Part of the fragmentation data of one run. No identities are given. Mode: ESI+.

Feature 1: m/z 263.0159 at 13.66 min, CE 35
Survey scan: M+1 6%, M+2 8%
| m/z | rel. int. |
|---|---|
| 116.9547 | 4 |
| 130.9269 | 20 |
| 148.9733 | 34 |
| 173.1255 | 3 |
| 200.9858 | 5 |
| 205.0900 | 3 |
| 211.0111 | 6 |
| 219.0808 | 47 |
| 229.0034 | 42 |
| 246.0449 | 6 |
| 247.0540 | 100 |
| 248.8608 | 5 |

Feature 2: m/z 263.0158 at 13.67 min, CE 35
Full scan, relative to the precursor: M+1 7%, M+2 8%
| m/z | rel. int. |
|---|---|
| 85.0310 | 25 |
| 90.8997 | 13 |
| 130.1203 | 24 |
| 147.9909 | 14 |
| 151.0663 | 11 |
| 156.9340 | 5 |
| 175.1852 | 8 |
| 183.0905 | 32 |
| 186.1873 | 13 |
| 202.0387 | 15 |
| 217.2065 | 15 |
| 218.0581 | 69 |
| 228.1412 | 38 |
| 229.0731 | 9 |
| 235.7601 | 13 |
| 246.0347 | 100 |

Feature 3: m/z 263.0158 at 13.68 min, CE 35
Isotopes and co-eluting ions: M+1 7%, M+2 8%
| m/z | rel. int. |
|---|---|
| 85.0632 | 3 |
| 103.0441 | 3 |
| 131.0068 | 14 |
| 134.9440 | 4 |
| 149.0627 | 35 |
| 187.0491 | 3 |
| 201.2571 | 5 |
| 211.0823 | 5 |
| 219.1067 | 38 |
| 229.0611 | 37 |
| 247.1398 | 100 |

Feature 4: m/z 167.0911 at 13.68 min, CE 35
| m/z | rel. int. |
|---|---|
| 74.9608 | 6 |
| 121.0707 | 48 |
| 131.0465 | 18 |
| 139.0444 | 15 |
| 149.0074 | 100 |

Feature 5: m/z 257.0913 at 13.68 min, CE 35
| m/z | rel. int. |
|---|---|
| 73.9531 | 4 |
| 101.9768 | 10 |
| 125.0427 | 15 |
| 137.9729 | 3 |
| 154.9936 | 3 |
| 156.8476 | 11 |
| 180.1194 | 3 |
| 184.9942 | 4 |
| 193.0127 | 9 |
| 201.1057 | 8 |
| 210.9823 | 55 |
| 213.0340 | 5 |
| 228.9242 | 11 |
| 239.1503 | 100 |

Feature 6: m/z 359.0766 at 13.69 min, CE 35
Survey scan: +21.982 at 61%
| m/z | rel. int. |
|---|---|
| 101.9010 | 46 |
| 135.0820 | 43 |
| 183.2333 | 34 |
| 197.1940 | 14 |
| 201.1129 | 17 |
| 203.0974 | 24 |
| 223.0889 | 35 |
| 226.9512 | 53 |
| 229.0418 | 14 |
| 239.1249 | 14 |
| 243.0374 | 35 |
| 245.2535 | 18 |
| 249.2741 | 18 |
| 253.2877 | 49 |
| 257.0546 | 38 |
| 270.7310 | 25 |
| 284.8835 | 39 |
| 296.2937 | 13 |
| 297.2624 | 14 |
| 298.2282 | 44 |
| 298.9498 | 100 |
| 303.0730 | 54 |
| 305.2131 | 46 |
| 311.1234 | 23 |
| 313.2592 | 18 |
| 323.3387 | 28 |

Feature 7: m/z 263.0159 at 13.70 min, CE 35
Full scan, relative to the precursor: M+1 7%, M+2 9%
| m/z | rel. int. |
|---|---|
| 101.8728 | 7 |
| 130.1332 | 43 |
| 187.1703 | 8 |
| 190.1239 | 15 |
| 199.8069 | 8 |
| 201.0864 | 10 |
| 217.2619 | 10 |
| 218.0192 | 13 |
| 220.0591 | 14 |
| 221.1268 | 15 |
| 236.2397 | 25 |
| 245.8392 | 100 |

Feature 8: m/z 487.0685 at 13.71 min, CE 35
| m/z | rel. int. |
|---|---|
| 232.7751 | 5 |
| 250.8400 | 11 |
| 256.7861 | 15 |
| 259.1658 | 14 |
| 274.2194 | 10 |
| 289.0448 | 14 |
| 291.2381 | 9 |
| 295.1203 | 12 |
| 311.3137 | 12 |
| 324.7503 | 8 |
| 331.3568 | 5 |
| 355.3914 | 12 |
| 357.1031 | 7 |
| 363.1446 | 14 |
| 378.3263 | 9 |
| 381.0479 | 24 |
| 427.1791 | 10 |
| 441.0947 | 100 |
| 450.9984 | 11 |
| 469.1151 | 34 |

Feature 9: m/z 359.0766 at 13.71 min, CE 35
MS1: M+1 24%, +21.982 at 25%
| m/z | rel. int. |
|---|---|
| 105.8541 | 3 |
| 314.3649 | 6 |
| 340.3729 | 100 |
| 341.2982 | 30 |

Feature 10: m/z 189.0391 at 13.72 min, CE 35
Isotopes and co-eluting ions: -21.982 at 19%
| m/z | rel. int. |
|---|---|
| 60.9761 | 5 |
| 128.9375 | 8 |
| 142.9424 | 12 |
| 145.0202 | 100 |
| 147.0426 | 5 |
| 156.9331 | 6 |
| 170.2093 | 5 |
| 170.8935 | 18 |

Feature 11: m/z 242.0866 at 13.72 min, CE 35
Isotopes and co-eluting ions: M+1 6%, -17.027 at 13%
| m/z | rel. int. |
|---|---|
| 165.1044 | 4 |
| 183.0511 | 3 |
| 189.0068 | 7 |
| 189.9243 | 3 |
| 197.0909 | 10 |
| 207.7655 | 4 |
| 224.9035 | 100 |
| 225.8940 | 12 |

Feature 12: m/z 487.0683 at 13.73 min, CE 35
| m/z | rel. int. |
|---|---|
| 160.9130 | 6 |
| 265.2196 | 26 |
| 281.1858 | 12 |
| 287.2630 | 9 |
| 287.9826 | 14 |
| 294.2529 | 10 |
| 303.8820 | 18 |
| 325.1373 | 29 |
| 337.1350 | 6 |
| 350.8532 | 9 |
| 375.2021 | 40 |
| 397.3996 | 21 |
| 401.8042 | 17 |
| 425.1005 | 12 |
| 441.1307 | 79 |
| 451.4704 | 11 |
| 468.0928 | 19 |
| 469.2330 | 100 |

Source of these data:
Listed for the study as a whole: Petroselinum crispum, blank sample
MS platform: LTQ-FT (Thermo Fisher Scientific)
This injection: organism: Petroselinum crispum; treatment: greenhouse grown, 15N labeled; cultivar: Paramount; tissue: shoot
Data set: LC-MS analysis of parsley
Repository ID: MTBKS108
